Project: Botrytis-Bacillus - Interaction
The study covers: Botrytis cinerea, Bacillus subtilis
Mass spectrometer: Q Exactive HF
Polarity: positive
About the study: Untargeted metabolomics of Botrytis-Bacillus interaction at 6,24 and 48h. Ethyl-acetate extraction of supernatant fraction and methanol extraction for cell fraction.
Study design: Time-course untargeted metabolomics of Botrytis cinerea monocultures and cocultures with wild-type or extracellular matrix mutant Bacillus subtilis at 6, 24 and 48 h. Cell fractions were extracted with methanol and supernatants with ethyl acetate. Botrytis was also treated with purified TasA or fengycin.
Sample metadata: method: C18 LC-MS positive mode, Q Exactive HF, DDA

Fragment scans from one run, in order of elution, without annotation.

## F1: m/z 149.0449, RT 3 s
-----
65.039 (0.17)
66.049 (0.08)
73.047 (0.54)
75.027 (0.23)
87.073 (0.08)
91.058 (1.00)
93.037 (0.51)
107.907 (0.08)
115.970 (0.31)
116.966 (0.26)
121.029 (0.40)
138.986 (0.18)
149.044 (0.64)
-----

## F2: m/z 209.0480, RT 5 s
-----
74.049 (0.12)
75.096 (0.12)
185.928 (0.24)
203.938 (1.00)
209.048 (0.21)
-----

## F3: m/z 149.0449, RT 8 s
-----
65.039 (0.14)
73.048 (0.33)
75.027 (0.22)
79.949 (0.10)
91.058 (1.00)
93.037 (0.43)
100.032 (0.07)
115.970 (0.23)
116.966 (0.13)
121.029 (0.36)
121.038 (0.10)
138.987 (0.15)
149.044 (0.38)
-----

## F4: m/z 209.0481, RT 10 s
-----
94.871 (0.13)
185.928 (0.32)
203.939 (1.00)
209.047 (0.21)
-----

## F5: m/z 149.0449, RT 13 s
-----
65.039 (0.12)
73.047 (0.50)
75.027 (0.26)
91.058 (1.00)
93.037 (0.50)
115.970 (0.29)
116.966 (0.12)
121.029 (0.36)
121.039 (0.08)
121.065 (0.10)
138.986 (0.17)
143.928 (0.13)
149.045 (0.65)
-----

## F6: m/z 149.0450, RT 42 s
-----
55.019 (0.10)
65.039 (0.12)
73.048 (0.43)
75.027 (0.27)
78.070 (0.07)
89.047 (0.09)
91.058 (1.00)
93.037 (0.50)
93.071 (0.12)
116.068 (0.10)
121.029 (0.60)
121.065 (0.51)
149.045 (0.52)
-----

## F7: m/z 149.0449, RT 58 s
-----
65.039 (0.17)
73.047 (0.42)
75.027 (0.21)
79.949 (0.09)
91.058 (1.00)
93.037 (0.36)
115.970 (0.26)
121.028 (0.42)
121.065 (0.22)
135.162 (0.11)
149.045 (0.47)
-----

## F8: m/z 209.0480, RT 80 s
-----
69.034 (0.35)
70.065 (0.36)
181.086 (0.27)
203.938 (1.00)
-----

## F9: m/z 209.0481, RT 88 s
-----
50.016 (0.15)
70.066 (0.31)
89.896 (0.16)
163.075 (0.25)
181.133 (0.44)
185.929 (0.20)
203.938 (1.00)
209.047 (0.26)
-----

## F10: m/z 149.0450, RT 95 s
-----
65.039 (0.20)
73.047 (0.45)
75.027 (0.29)
91.058 (1.00)
93.037 (0.57)
115.970 (0.34)
121.029 (0.50)
121.065 (0.23)
149.045 (0.51)
-----

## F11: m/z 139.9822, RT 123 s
-----
69.070 (0.04)
80.946 (0.24)
98.956 (0.06)
112.076 (0.07)
116.966 (1.00)
139.982 (0.46)
-----

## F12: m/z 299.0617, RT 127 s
-----
185.071 (0.08)
211.087 (0.09)
222.829 (0.05)
223.087 (0.38)
249.103 (0.11)
267.113 (1.00)
283.030 (0.06)
299.062 (0.31)
-----

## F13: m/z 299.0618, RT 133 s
-----
185.071 (0.05)
211.086 (0.07)
223.087 (0.28)
249.102 (0.10)
267.113 (1.00)
299.062 (0.17)
-----

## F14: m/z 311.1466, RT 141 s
-----
56.965 (0.10)
136.075 (0.08)
218.126 (0.06)
283.107 (0.07)
305.888 (0.07)
311.146 (1.00)
-----

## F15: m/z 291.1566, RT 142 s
-----
163.993 (0.04)
164.999 (0.10)
174.107 (0.05)
223.005 (0.09)
223.028 (0.12)
232.101 (0.05)
245.106 (0.08)
259.131 (0.07)
291.156 (1.00)
-----

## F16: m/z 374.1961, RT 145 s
-----
98.954 (0.04)
157.101 (0.04)
185.133 (0.25)
212.143 (0.08)
214.158 (0.08)
284.167 (0.05)
374.196 (1.00)
-----

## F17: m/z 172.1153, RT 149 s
-----
61.011 (0.10)
75.027 (0.44)
79.022 (0.13)
89.071 (0.05)
93.037 (1.00)
107.052 (0.06)
121.068 (0.83)
144.082 (0.06)
149.099 (0.20)
-----

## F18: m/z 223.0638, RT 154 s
-----
57.070 (0.11)
73.048 (0.13)
91.058 (0.29)
93.055 (0.13)
113.939 (0.10)
121.102 (0.11)
140.992 (0.09)
149.132 (0.13)
177.055 (0.12)
205.159 (0.11)
207.034 (0.16)
209.013 (0.11)
223.062 (1.00)
-----

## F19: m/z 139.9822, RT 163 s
-----
57.935 (0.04)
74.097 (0.05)
80.945 (0.23)
98.956 (0.06)
116.966 (1.00)
139.982 (0.52)
-----

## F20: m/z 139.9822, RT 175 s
-----
74.097 (0.13)
80.946 (0.22)
82.932 (0.05)
98.956 (0.06)
116.966 (1.00)
116.986 (0.08)
139.982 (0.52)
-----

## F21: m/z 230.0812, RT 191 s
-----
129.070 (0.10)
156.081 (1.00)
184.076 (0.57)
212.071 (0.30)
-----

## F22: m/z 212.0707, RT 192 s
-----
129.070 (0.17)
156.081 (1.00)
184.076 (0.31)
212.071 (0.13)
-----

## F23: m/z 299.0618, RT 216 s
-----
86.097 (0.10)
117.058 (0.28)
133.076 (0.15)
135.068 (0.43)
144.068 (0.36)
149.047 (0.19)
151.086 (0.10)
162.079 (0.61)
167.058 (0.70)
188.071 (0.18)
190.074 (0.20)
228.100 (0.09)
235.123 (0.29)
253.133 (0.82)
255.981 (0.09)
267.110 (0.12)
281.128 (1.00)
283.030 (0.16)
285.032 (0.12)
299.062 (0.85)
-----

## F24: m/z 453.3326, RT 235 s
-----
58.066 (0.09)
73.097 (0.05)
81.070 (0.08)
158.028 (0.05)
174.909 (0.05)
214.108 (0.11)
221.135 (0.17)
230.130 (0.05)
254.139 (0.07)
270.206 (0.31)
303.317 (0.06)
382.161 (0.10)
393.179 (0.23)
450.866 (0.06)
453.332 (1.00)
-----

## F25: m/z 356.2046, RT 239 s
-----
70.925 (0.06)
83.008 (0.06)
115.112 (0.06)
120.080 (0.10)
168.063 (1.00)
199.045 (0.08)
211.130 (0.13)
223.049 (0.14)
227.075 (0.08)
266.175 (0.26)
314.235 (0.06)
356.202 (0.23)
-----

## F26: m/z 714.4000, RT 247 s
-----
55.935 (0.10)
165.970 (0.07)
229.052 (0.08)
245.047 (1.00)
259.062 (0.08)
262.050 (0.07)
263.058 (0.09)
266.058 (0.09)
267.068 (0.81)
271.062 (0.09)
273.040 (0.13)
275.057 (0.09)
284.070 (0.20)
285.078 (0.38)
332.140 (0.09)
348.141 (0.07)
349.147 (0.61)
350.150 (0.08)
367.158 (0.59)
384.168 (0.11)
385.167 (0.39)
399.147 (0.08)
-----

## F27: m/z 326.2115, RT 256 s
-----
181.076 (0.08)
227.082 (1.00)
228.139 (0.21)
255.076 (0.66)
256.133 (0.20)
266.065 (0.06)
326.212 (0.23)
-----

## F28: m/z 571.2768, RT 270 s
-----
182.081 (0.04)
255.078 (0.06)
263.082 (0.09)
279.077 (0.05)
281.092 (0.07)
291.077 (0.19)
299.102 (0.22)
309.087 (1.00)
309.125 (0.07)
322.156 (0.05)
326.113 (0.12)
327.098 (0.37)
394.176 (0.41)
412.187 (0.73)
440.179 (0.04)
482.942 (0.04)
-----

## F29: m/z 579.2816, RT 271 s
-----
70.066 (1.00)
72.081 (0.29)
263.139 (0.39)
-----

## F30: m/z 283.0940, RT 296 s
-----
91.058 (0.14)
126.870 (0.09)
220.994 (0.25)
221.020 (0.20)
268.974 (0.69)
283.094 (1.00)
-----

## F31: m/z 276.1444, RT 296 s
-----
59.924 (0.05)
155.019 (0.24)
169.035 (0.32)
171.014 (0.46)
179.055 (0.06)
183.050 (0.21)
197.066 (0.59)
199.045 (0.51)
207.087 (0.06)
225.097 (1.00)
227.077 (0.34)
235.118 (0.06)
253.129 (0.86)
-----

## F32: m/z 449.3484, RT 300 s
-----
57.071 (0.12)
74.097 (0.98)
293.186 (0.04)
302.186 (0.08)
376.259 (1.00)
-----

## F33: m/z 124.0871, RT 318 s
-----
83.061 (0.10)
124.087 (1.00)
-----

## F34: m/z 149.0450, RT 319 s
-----
73.047 (0.44)
75.027 (0.29)
86.941 (0.14)
91.058 (1.00)
93.037 (0.35)
121.029 (0.76)
121.038 (0.19)
121.065 (0.17)
149.045 (0.42)
-----

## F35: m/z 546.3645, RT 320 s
-----
57.071 (0.07)
74.097 (1.00)
303.325 (0.05)
440.160 (0.04)
504.329 (0.04)
546.370 (0.18)
-----

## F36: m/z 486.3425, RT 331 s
-----
57.070 (0.10)
74.097 (1.00)
119.016 (0.05)
127.931 (0.05)
391.194 (0.06)
395.248 (0.06)
-----

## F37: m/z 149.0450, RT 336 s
-----
65.039 (0.28)
73.047 (0.50)
75.027 (0.26)
91.058 (1.00)
93.037 (0.36)
121.028 (0.99)
121.039 (0.31)
149.045 (0.47)
-----

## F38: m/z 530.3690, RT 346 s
-----
57.071 (0.11)
74.097 (1.00)
134.944 (0.05)
284.339 (0.06)
509.114 (0.05)
-----

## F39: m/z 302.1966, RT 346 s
-----
151.024 (0.07)
155.019 (0.12)
167.055 (0.09)
169.035 (0.43)
171.014 (0.35)
179.056 (0.07)
181.071 (0.08)
183.051 (0.14)
195.087 (0.15)
197.066 (0.64)
199.045 (0.36)
207.087 (0.10)
209.102 (0.20)
223.118 (0.37)
225.097 (0.72)
227.077 (0.20)
235.117 (0.07)
237.134 (0.24)
251.149 (0.61)
253.129 (0.40)
261.171 (0.06)
279.181 (1.00)
-----

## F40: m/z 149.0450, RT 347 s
-----
65.039 (0.23)
66.945 (0.13)
73.047 (0.38)
75.027 (0.23)
91.058 (1.00)
93.037 (0.45)
93.071 (0.17)
121.020 (0.13)
121.029 (0.79)
121.038 (0.20)
126.055 (0.13)
129.907 (0.13)
149.045 (0.50)
-----

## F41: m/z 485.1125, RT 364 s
-----
74.097 (0.12)
89.101 (0.05)
91.055 (0.05)
103.035 (0.05)
133.101 (0.15)
166.208 (0.06)
205.941 (0.06)
443.113 (0.06)
485.111 (1.00)
-----

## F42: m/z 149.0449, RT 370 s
-----
65.039 (0.34)
79.054 (0.29)
91.058 (0.84)
105.070 (0.36)
121.028 (1.00)
121.039 (0.40)
127.997 (0.32)
149.045 (0.70)
-----

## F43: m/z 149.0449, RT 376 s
-----
62.907 (0.27)
65.039 (0.34)
91.057 (1.00)
93.070 (0.39)
121.028 (0.94)
122.071 (0.45)
149.045 (0.55)
-----

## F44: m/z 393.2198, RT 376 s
-----
277.109 (0.04)
307.135 (0.24)
309.152 (0.26)
311.167 (0.12)
325.146 (0.09)
327.161 (0.23)
329.177 (1.00)
347.187 (0.53)
352.194 (0.04)
-----

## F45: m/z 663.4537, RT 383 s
-----
55.029 (0.06)
57.071 (0.20)
104.984 (0.04)
147.117 (0.04)
171.001 (0.04)
303.336 (0.05)
327.078 (0.42)
383.140 (0.48)
439.203 (0.57)
495.265 (1.00)
516.044 (0.05)
551.327 (0.35)
607.386 (0.09)
-----

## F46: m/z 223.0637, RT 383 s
-----
50.821 (0.14)
63.040 (0.14)
87.768 (0.13)
98.236 (0.17)
219.500 (1.00)
223.063 (0.27)
-----

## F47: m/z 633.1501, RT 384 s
-----
65.928 (0.05)
170.940 (0.05)
186.036 (0.06)
217.764 (0.43)
224.187 (0.06)
303.320 (0.11)
556.771 (0.07)
633.149 (1.00)
-----

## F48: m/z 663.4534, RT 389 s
-----
57.071 (0.23)
327.078 (0.38)
383.141 (0.48)
439.203 (0.60)
495.266 (1.00)
551.328 (0.37)
607.390 (0.09)
-----

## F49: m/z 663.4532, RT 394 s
-----
57.071 (0.27)
251.046 (0.04)
327.078 (0.39)
383.141 (0.55)
439.203 (0.70)
495.266 (1.00)
551.329 (0.33)
607.394 (0.09)
-----

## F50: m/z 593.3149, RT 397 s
-----
109.943 (0.06)
135.124 (0.07)
167.132 (0.07)
368.773 (0.07)
459.032 (0.06)
519.212 (0.06)
551.266 (0.26)
593.315 (1.00)
-----

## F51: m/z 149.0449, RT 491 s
-----
59.921 (0.20)
65.039 (0.24)
73.047 (0.36)
87.008 (0.24)
88.068 (0.28)
91.058 (1.00)
93.037 (0.35)
102.934 (0.22)
121.028 (0.48)
149.044 (0.35)
-----

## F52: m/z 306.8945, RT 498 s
-----
57.179 (0.07)
81.996 (0.06)
90.977 (1.00)
95.662 (0.05)
109.232 (0.05)
224.452 (0.11)
255.881 (0.10)
-----

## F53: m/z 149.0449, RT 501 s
-----
65.039 (0.21)
73.047 (0.35)
75.027 (0.23)
91.058 (1.00)
93.037 (0.29)
113.964 (0.17)
121.029 (0.53)
131.975 (0.14)
149.045 (0.36)
-----

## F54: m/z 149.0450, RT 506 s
-----
65.039 (0.23)
73.047 (0.37)
75.027 (0.32)
77.981 (0.12)
91.058 (1.00)
93.037 (0.40)
100.110 (0.13)
113.964 (0.23)
115.971 (0.18)
116.972 (0.17)
121.029 (0.90)
143.927 (0.16)
149.044 (0.62)
-----

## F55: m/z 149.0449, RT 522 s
-----
72.938 (0.17)
73.048 (0.45)
75.027 (0.24)
79.949 (0.11)
91.058 (1.00)
93.037 (0.40)
107.906 (0.18)
113.964 (0.12)
115.970 (0.43)
116.966 (0.14)
121.028 (0.45)
121.038 (0.14)
125.028 (0.11)
138.986 (0.22)
143.926 (0.19)
149.045 (0.38)
-----

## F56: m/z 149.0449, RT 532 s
-----
65.039 (0.11)
73.047 (0.34)
75.027 (0.26)
87.916 (0.10)
91.058 (1.00)
93.037 (0.52)
107.906 (0.27)
115.970 (0.31)
116.966 (0.13)
121.029 (0.33)
121.039 (0.22)
143.927 (0.11)
143.978 (0.11)
149.045 (0.57)
-----

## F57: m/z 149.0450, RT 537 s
-----
65.039 (0.09)
73.047 (0.39)
75.027 (0.22)
91.058 (1.00)
93.037 (0.40)
107.906 (0.27)
115.970 (0.36)
116.967 (0.13)
121.029 (0.40)
121.039 (0.11)
143.927 (0.19)
149.045 (0.47)
-----

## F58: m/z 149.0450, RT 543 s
-----
57.073 (0.09)
73.048 (0.44)
75.027 (0.26)
91.058 (1.00)
93.037 (0.46)
97.109 (0.10)
107.906 (0.14)
115.970 (0.26)
116.966 (0.18)
121.029 (0.39)
143.927 (0.09)
149.045 (0.59)
-----

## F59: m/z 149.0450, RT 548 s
-----
73.047 (0.38)
75.027 (0.30)
80.928 (0.12)
91.058 (1.00)
93.037 (0.73)
97.061 (0.14)
107.906 (0.20)
115.970 (0.32)
116.967 (0.28)
121.029 (0.48)
121.038 (0.18)
143.927 (0.15)
149.045 (0.54)
-----

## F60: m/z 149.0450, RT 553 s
-----
60.925 (0.10)
65.039 (0.16)
73.047 (0.43)
73.075 (0.09)
75.027 (0.24)
91.058 (1.00)
93.038 (0.48)
115.970 (0.34)
116.966 (0.14)
121.029 (0.53)
131.032 (0.12)
149.045 (0.61)
-----

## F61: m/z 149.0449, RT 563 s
-----
63.062 (0.07)
65.039 (0.10)
73.047 (0.31)
75.027 (0.23)
91.058 (1.00)
93.037 (0.48)
107.906 (0.09)
115.970 (0.21)
116.967 (0.11)
121.029 (0.41)
121.038 (0.09)
133.014 (0.10)
143.928 (0.10)
149.044 (0.38)
-----

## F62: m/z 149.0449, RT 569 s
-----
65.039 (0.19)
73.047 (0.57)
75.027 (0.29)
91.058 (1.00)
93.037 (0.76)
115.970 (0.38)
116.966 (0.14)
121.029 (0.57)
121.038 (0.14)
138.986 (0.17)
149.045 (0.63)
-----

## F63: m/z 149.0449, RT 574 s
-----
73.047 (0.47)
75.027 (0.23)
76.042 (0.09)
87.081 (0.08)
91.058 (1.00)
93.037 (0.51)
115.970 (0.25)
116.966 (0.15)
121.029 (0.37)
121.039 (0.07)
149.045 (0.51)
-----
